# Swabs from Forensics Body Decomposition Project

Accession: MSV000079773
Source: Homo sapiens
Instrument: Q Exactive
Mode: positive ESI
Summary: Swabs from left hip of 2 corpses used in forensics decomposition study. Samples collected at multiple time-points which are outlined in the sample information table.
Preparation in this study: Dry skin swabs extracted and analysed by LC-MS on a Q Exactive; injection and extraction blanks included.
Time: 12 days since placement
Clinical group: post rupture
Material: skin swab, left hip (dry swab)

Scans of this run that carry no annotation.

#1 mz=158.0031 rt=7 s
158.003=2
153.956=10
149.987=2
146.961=18
135.945=13
131.974=10
128.951=24
125.961=7
125.003=100
117.960=2
116.071=8
114.055=3
113.964=10
113.107=2
113.071=2
108.959=2
107.951=4
106.992=43
97.008=39
90.948=7
88.970=6
78.998=8

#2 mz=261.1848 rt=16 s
261.185=100
219.177=3
205.126=13
149.025=25
122.095=3
121.066=3
120.082=3

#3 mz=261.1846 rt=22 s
261.185=100
205.123=6
186.808=3
149.025=15
120.082=3
119.965=3
116.054=6
111.067=3
97.095=3

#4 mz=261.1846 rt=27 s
261.185=100
205.124=7
163.114=3
149.023=23
147.980=3
116.054=8
111.869=2
89.991=3

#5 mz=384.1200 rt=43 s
384.115=15
367.113=9
306.166=3
305.157=33
287.146=5
253.076=12
252.072=100
252.036=4
239.151=2
234.066=8
206.071=6
192.054=3
188.060=5
162.080=6
156.078=2
146.120=3
136.062=7
133.087=3
131.131=3
110.073=1
86.098=3

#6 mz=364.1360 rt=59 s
364.137=100
360.083=18
342.072=14
319.104=6
309.667=6
297.097=28
251.749=7
239.088=7
228.264=7
217.066=7
216.999=7
149.025=9
116.072=8
86.097=18
84.082=13

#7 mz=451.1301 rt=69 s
451.130=100
442.388=1
407.173=1
405.446=1
401.818=1
367.859=1
350.187=14
349.183=75
349.143=3
332.184=1
331.178=4
319.121=1
271.204=1
257.082=2
169.026=8
140.069=2
133.088=11
125.000=21
120.082=2
98.985=1
89.060=15
87.046=1

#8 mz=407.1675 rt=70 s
345.137=1
301.105=4
287.146=6
283.117=3
257.078=8
231.066=4
221.141=2
213.052=8
177.112=10
170.031=3
169.026=34
142.940=1
140.070=3
134.089=4
133.086=58
126.004=1
125.000=100
98.985=9
90.064=4
89.060=85
87.045=5
86.098=1

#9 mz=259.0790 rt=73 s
259.078=70
244.118=2
237.908=1
236.988=1
214.143=3
200.128=2
198.112=2
188.061=8
187.058=100
147.113=4
142.025=2
132.102=7
130.086=3
130.050=2
129.102=4
86.097=15
84.081=4
84.045=3

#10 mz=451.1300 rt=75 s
451.130=100
385.413=1
350.186=13
349.183=73
349.142=3
332.185=2
331.177=6
327.142=2
213.125=3
177.114=2
169.026=10
140.069=4
133.086=12
125.000=33
110.052=1
98.985=1
98.026=1
89.060=28
76.895=1

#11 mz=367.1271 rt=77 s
323.131=2
322.125=17
321.122=100
278.099=5
277.096=26
277.068=1
252.086=1
251.080=12
233.069=20
207.054=13
189.043=5
163.027=5
140.070=1
120.082=1
114.066=3
86.098=2

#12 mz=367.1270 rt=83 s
323.125=2
322.125=17
321.122=100
278.099=4
277.096=31
277.068=2
259.085=3
252.085=2
251.080=14
234.073=3
233.069=23
233.047=1
215.062=1
208.059=1
207.054=16
189.043=6
181.041=1
163.028=7
145.019=1
119.003=1
114.068=3
86.098=1

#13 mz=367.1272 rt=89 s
323.131=2
322.125=16
321.122=100
321.086=4
278.099=4
277.095=24
277.067=1
259.085=2
252.084=1
251.080=12
234.073=2
233.069=19
207.054=11
189.043=5
181.040=1
163.028=5
114.066=1

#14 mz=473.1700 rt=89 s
473.176=97
456.175=5
455.164=25
411.144=3
395.221=2
394.213=23
393.209=100
393.162=5
376.206=2
375.198=13
349.188=6
347.171=2
331.176=3
287.151=5
259.117=1
229.121=2
223.073=1
140.070=6
129.103=2
116.072=3
86.097=9
84.082=2

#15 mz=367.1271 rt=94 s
323.125=2
322.125=17
321.122=100
278.099=4
277.095=28
259.085=2
252.083=1
251.080=12
234.073=2
233.069=20
207.054=13
189.043=4
181.038=1
163.028=5
86.097=2

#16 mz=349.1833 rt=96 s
349.183=100
318.124=3
317.120=14
317.086=1
293.072=1
291.081=1
277.096=2
263.062=1
261.135=1
259.119=1
175.121=1
158.094=1
120.082=1
112.088=1
86.097=2
84.082=1

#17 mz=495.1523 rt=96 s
495.155=100
395.214=2
394.213=14
393.209=57
376.201=2
375.198=6
301.105=2
257.078=2
215.073=1
213.052=2
178.123=2
177.112=3
169.026=11
133.100=2
133.086=13
126.003=1
125.000=29
98.984=2
90.063=1
89.060=22
87.044=2
86.096=1

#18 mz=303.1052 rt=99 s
303.105=100
284.127=1
275.109=1
270.075=1
259.078=3
245.100=1
245.046=2
239.028=1
238.013=1
237.010=2
232.087=4
231.084=40
218.999=1
217.133=2
201.019=1
200.107=3
189.127=2
172.075=1
149.096=4
86.097=2
84.081=1
81.070=1

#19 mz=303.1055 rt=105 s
303.104=100
275.110=1
267.170=2
245.098=1
245.045=4
233.088=1
232.087=12
231.084=96
203.035=2
185.024=1
157.134=1
144.102=1
143.118=2
116.071=1
115.087=2
95.086=1
86.097=5
84.081=2
81.071=1

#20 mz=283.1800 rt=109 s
267.143=2
265.155=2
261.064=2
239.149=3
220.097=2
177.112=4
147.101=2
146.996=2
133.086=20
131.070=2
128.986=2
121.086=2
117.055=2
115.070=3
114.066=100
103.076=4
103.039=3
90.063=2
89.060=38
87.045=3
86.097=5
84.081=4

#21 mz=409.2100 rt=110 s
409.204=100
393.199=2
392.197=17
391.194=77
365.148=37
321.122=5
277.096=6
259.085=2
251.080=4
233.070=6
216.062=2
207.054=4
201.123=2
136.076=2
120.081=3
116.071=1
86.097=7
84.081=3

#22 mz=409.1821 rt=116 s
409.183=100
391.194=1
365.155=1
351.188=1
350.186=1
321.121=1
277.095=2
259.085=1
251.080=2
233.069=2
207.054=1
189.043=1
163.027=1
86.097=1

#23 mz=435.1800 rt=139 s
389.178=6
378.180=3
377.178=12
375.198=3
365.175=2
364.165=17
363.162=100
363.120=4
363.100=3
317.156=2
306.161=2
305.157=16
133.087=1
116.072=1
89.060=3
87.045=2
86.097=4
84.082=2

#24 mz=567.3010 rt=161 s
567.299=100
508.281=1
507.277=2
177.115=1
166.090=1
153.024=1
144.079=1
135.013=1
133.088=3
131.087=1
95.051=1
93.072=1
91.056=1
89.061=5
87.046=1
86.098=1
83.051=1
81.071=1
81.035=1
79.056=1

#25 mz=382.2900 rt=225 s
365.290=3
364.288=10
347.281=3
346.274=9
254.175=3
252.195=6
248.164=3
208.170=3
196.170=3
194.190=6
121.101=3
115.070=5
114.066=100
109.101=5
107.086=3
105.070=2
96.081=4
95.086=5
93.070=3
86.097=3
83.086=2
81.070=5

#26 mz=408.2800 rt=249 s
408.283=22
391.277=2
390.274=8
362.279=3
296.229=3
295.226=11
277.216=5
151.112=2
148.060=2
123.055=1
121.101=2
115.070=5
114.066=100
113.071=4
112.087=2
109.101=2
107.086=1
99.092=4
95.086=2
95.061=2
93.070=2
81.070=2

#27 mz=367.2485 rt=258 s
367.252=100
307.152=21
295.226=29
277.216=25
275.200=35
249.109=26
223.094=21
195.099=28
182.190=28
181.083=26
177.127=31
165.127=20
163.112=19
151.112=27
133.101=20
121.026=25
109.101=21
107.086=23
99.081=20
95.086=32
93.070=28
81.070=29

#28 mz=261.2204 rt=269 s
244.214=25
243.211=100
173.133=30
163.148=23
161.132=70
159.117=28
149.132=33
147.117=48
145.101=40
135.117=56
133.101=49
131.086=35
121.101=65
119.086=42
109.101=35
107.086=52
105.070=45
95.086=71
93.070=56
91.055=26
81.070=66
79.055=35

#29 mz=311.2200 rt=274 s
311.219=100
293.210=90
275.200=96
189.112=30
173.118=29
155.106=36
151.112=36
139.112=34
133.101=50
125.096=47
121.101=47
119.086=35
109.101=70
107.086=48
105.070=31
97.102=38
95.086=66
93.070=54
85.065=29
83.086=32
81.070=57
79.055=29

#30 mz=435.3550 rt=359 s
313.300=2
312.297=15
311.294=27
116.995=2
98.985=100

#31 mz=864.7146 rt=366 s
864.716=3
786.594=2
312.297=6
311.294=51
297.277=1
285.270=1
284.266=20
283.263=100
256.235=4
255.232=25
177.112=2
133.086=4
109.101=1
97.102=1
95.086=2
89.060=7
87.045=2
85.102=1
83.086=1
81.071=1

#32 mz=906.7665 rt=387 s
906.762=4
339.326=1
326.314=2
325.310=9
313.300=2
312.297=22
311.294=100
298.282=19
297.278=92
284.267=2
283.263=14
133.086=3
117.091=1
109.101=2
97.102=2
95.086=3
89.060=4
87.045=2
85.102=2
83.086=2
81.070=3

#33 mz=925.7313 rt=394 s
925.731=100
642.462=1
641.460=3
315.313=1
314.304=2
313.301=4
312.297=6
311.294=5
284.270=1
283.263=1
277.220=1
270.255=1
133.088=1
117.091=1
109.103=1
95.087=1
89.061=1
87.045=1
83.087=1
81.071=1

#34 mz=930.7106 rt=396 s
930.711=1
411.383=1
369.363=2
368.360=28
367.357=100
177.112=5
134.089=1
133.086=15
117.091=1
97.101=1
95.086=2
89.060=23
87.045=4
85.102=1
81.071=1

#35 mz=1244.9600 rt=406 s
1244.953=2
355.320=1
327.289=1
313.301=1
312.297=20
311.294=96
309.279=1
284.266=18
283.263=100
133.086=2
117.091=2
109.101=2
97.102=1
95.086=3
89.060=5
87.045=2
85.102=2
83.086=2
81.070=2

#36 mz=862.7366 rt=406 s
862.735=4
326.314=2
325.310=7
313.299=1
312.297=22
311.294=100
298.282=19
297.278=94
284.266=3
283.263=14
264.268=2
200.237=7
133.086=2
117.091=2
109.101=1
97.102=1
95.086=3
89.060=4
87.045=2
85.102=2
83.086=2
81.070=2

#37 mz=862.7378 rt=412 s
862.743=3
326.314=2
325.310=9
312.297=23
311.294=100
309.279=2
298.282=18
297.278=93
284.266=2
283.263=13
264.269=4
201.241=2
200.237=16
133.085=2
117.091=2
109.101=2
97.101=2
95.086=3
89.060=4
87.045=2
85.102=2
81.070=3

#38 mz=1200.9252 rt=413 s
1200.926=2
355.319=1
327.289=1
312.297=19
311.294=98
309.279=1
284.266=17
283.263=100
133.086=2
117.091=2
109.101=1
97.102=2
95.086=3
89.060=4
87.045=2
85.102=1
83.086=1
81.070=2

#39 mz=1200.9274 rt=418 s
1200.926=2
355.320=1
327.288=2
312.297=19
311.294=95
284.266=17
283.263=100
133.086=2
117.091=1
109.101=1
97.102=1
95.086=3
89.060=3
87.045=1
85.102=2
83.086=2
81.070=2

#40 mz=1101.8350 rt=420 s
1101.835=100
818.560=1
817.563=3
314.309=2
313.300=4
312.298=7
311.294=5
233.177=1
175.133=1
117.091=3
115.075=1
98.986=1
95.087=1
89.061=1
87.045=1

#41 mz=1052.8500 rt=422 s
1052.853=2
313.301=1
312.297=21
311.294=100
283.263=1
116.995=1
98.985=45
97.102=1
95.086=2
89.060=2
85.102=1
83.086=1
81.070=1

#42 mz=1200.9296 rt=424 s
1200.934=2
355.320=1
327.288=1
312.297=17
311.294=94
309.279=2
284.266=18
283.263=100
133.086=2
117.091=1
109.102=1
97.101=2
95.086=3
89.060=4
87.044=2
85.102=2
83.086=2
81.070=3

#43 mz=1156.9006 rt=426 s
1156.901=2
355.320=1
327.288=1
312.297=19
311.294=95
284.266=18
283.263=100
133.086=2
117.091=1
109.101=1
97.101=2
95.086=3
89.060=3
85.102=2
83.086=2
81.070=2

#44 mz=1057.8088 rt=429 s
1057.809=100
774.558=1
773.539=3
314.310=1
313.301=3
312.297=4
311.294=3
281.248=2
200.237=10
117.092=1
98.985=1
95.087=1
89.061=1
87.045=2

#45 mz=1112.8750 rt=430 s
1112.874=3
327.288=1
312.297=19
311.294=97
284.266=18
283.263=100
133.086=2
109.101=1
97.102=1
95.086=3
89.060=3
85.102=2
83.086=1
81.070=2

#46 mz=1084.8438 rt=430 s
1084.844=2
327.288=1
312.297=3
311.294=12
309.278=1
284.266=19
283.263=100
256.235=2
255.231=11
133.086=1
95.086=2
89.060=2
85.102=1
83.086=1
81.070=1

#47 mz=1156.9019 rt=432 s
1156.902=2
355.319=1
327.288=1
312.297=19
311.294=95
309.278=1
284.266=18
283.263=100
133.086=2
117.091=1
109.101=1
97.102=1
95.086=3
89.060=3
87.044=1
85.102=1
83.086=2
81.070=2

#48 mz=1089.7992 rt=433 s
1089.799=100
834.583=1
833.563=3
657.517=1
457.342=3
312.300=1
311.298=2
285.274=1
284.271=4
283.263=3
98.985=1
89.061=1

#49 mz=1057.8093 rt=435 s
1057.809=100
774.539=2
773.539=4
314.309=1
313.301=2
312.297=3
311.294=3
200.240=3
98.985=1

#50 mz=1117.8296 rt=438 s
1117.830=100
862.592=1
861.589=2
834.566=1
833.561=2
313.300=1
312.297=2
311.295=2
285.269=1
284.266=2
283.263=2
87.046=1

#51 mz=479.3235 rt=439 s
479.323=82
312.140=1
311.135=11
142.948=2
124.938=20
116.995=2
100.989=4
98.985=100

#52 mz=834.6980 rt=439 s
834.708=5
313.301=4
312.297=29
311.294=86
309.279=7
298.282=19
297.278=91
284.266=19
283.263=100
281.247=3
270.251=10
269.247=49
201.241=22
200.237=93
133.086=3
117.091=5
115.076=4
95.086=4
89.060=5
87.044=3
85.102=3
81.070=3

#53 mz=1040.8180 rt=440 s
1040.818=2
327.288=1
312.297=4
311.294=17
297.278=1
285.268=1
284.266=19
283.263=100
256.235=3
255.231=16
133.086=1
95.086=2
89.060=2
85.102=1
83.086=1
81.070=1

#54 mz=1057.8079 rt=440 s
1057.809=100
774.541=2
773.537=3
313.300=1
312.297=2
311.294=2
200.240=1

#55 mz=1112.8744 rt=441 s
1112.874=2
355.320=1
327.288=1
312.297=19
311.294=95
284.266=18
283.263=100
133.086=2
109.101=1
97.102=1
95.086=2
89.060=3
85.102=1
83.086=1
81.070=2

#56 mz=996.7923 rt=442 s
996.794=2
312.297=4
311.294=16
284.266=19
283.263=100
281.247=2
256.235=2
255.232=10
133.086=1
95.086=2
89.060=2
85.102=1
83.086=1
81.070=1

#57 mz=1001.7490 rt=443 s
1001.747=100
746.527=1
745.507=2
717.487=1
479.334=1
312.303=1
311.299=1
285.275=1
284.271=1
283.268=1
270.319=1
98.985=3
95.087=1
89.061=1
81.071=1

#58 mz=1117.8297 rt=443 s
1117.830=100
977.659=1
862.611=1
861.588=2
834.577=1
833.563=2
313.305=1
312.304=1
311.300=1
285.274=1
284.267=1
283.268=1
95.087=1
87.045=2

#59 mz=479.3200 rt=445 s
479.323=100
312.139=2
311.135=11
200.238=1
142.948=2
124.938=24
116.995=2
100.989=3
98.985=80

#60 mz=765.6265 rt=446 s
765.621=100
312.297=3
311.294=9
285.268=1
284.266=14
283.263=35
257.239=1
256.235=12
255.231=43
228.204=10
227.200=41
201.240=1
200.237=3
200.173=2
199.169=8
133.085=1
117.091=2
95.086=2
89.060=2
87.044=1
85.101=1
81.070=1
